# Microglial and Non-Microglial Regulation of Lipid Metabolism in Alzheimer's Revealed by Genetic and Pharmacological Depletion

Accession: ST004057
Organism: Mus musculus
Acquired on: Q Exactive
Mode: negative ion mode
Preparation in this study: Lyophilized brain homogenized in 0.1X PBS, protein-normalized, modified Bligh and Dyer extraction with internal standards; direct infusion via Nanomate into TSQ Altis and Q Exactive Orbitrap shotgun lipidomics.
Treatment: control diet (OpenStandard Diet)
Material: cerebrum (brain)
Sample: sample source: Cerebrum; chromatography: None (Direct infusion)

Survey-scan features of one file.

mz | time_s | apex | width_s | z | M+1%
743.456 | 14 | 3.4e4 | 5 | - | -
678.906 | 17 | 5.0e4 | 4 | - | -
683.946 | 17 | 4.6e4 | 3 | - | -
773.490 | 17 | 4.1e4 | 3 | - | -
576.457 | 17 | 4.0e4 | 7 | - | -
575.269 | 17 | 3.9e4 | 22 | - | -
628.909 | 17 | 3.8e4 | 7 | - | -
665.945 | 17 | 3.7e4 | 5 | - | -
561.427 | 17 | 3.4e4 | 6 | - | -
617.354 | 17 | 3.3e4 | 3 | - | -
817.533 | 17 | 3.1e4 | 10 | - | -
638.950 | 17 | 2.6e4 | 5 | - | -
599.955 | 17 | 4.8e4 | 10 | - | -
698.491 | 17 | 4.4e4 | 7 | - | -
645.433 | 17 | 3.4e4 | 3 | - | -
553.446 | 17 | 3.3e4 | 7 | - | -
850.521 | 18 | 4.4e4 | 18 | - | -
736.391 | 18 | 4.0e4 | 4 | - | -
943.802 | 18 | 4.0e4 | 9 | - | -
728.375 | 18 | 4.0e4 | 6 | - | -
681.528 | 18 | 3.8e4 | 12 | - | -
787.852 | 18 | 3.7e4 | 4 | - | -
770.951 | 18 | 3.6e4 | 10 | - | -
844.641 | 18 | 3.6e4 | 7 | - | -
632.949 | 18 | 3.4e4 | 3 | - | -
660.551 | 19 | 4.6e4 | 5 | - | -
609.507 | 19 | 4.5e4 | 31 | - | -
603.425 | 19 | 3.9e4 | 13 | - | -
601.514 | 19 | 3.5e4 | 4 | - | -
793.937 | 19 | 4.6e4 | 9 | - | -
661.545 | 19 | 4.6e4 | 5 | - | -
728.558 | 19 | 4.4e4 | 11 | - | -
983.810 | 19 | 4.4e4 | 22 | - | -
797.545 | 19 | 3.7e4 | 3 | - | -
887.609 | 19 | 3.4e4 | 3 | - | -
758.678 | 19 | 3.1e4 | 3 | - | -
737.591 | 20 | 4.7e4 | 18 | - | -
700.525 | 20 | 3.3e4 | 5 | - | -
721.519 | 20 | 3.1e4 | 4 | - | -
988.841 | 21 | 4.6e4 | 4 | - | -
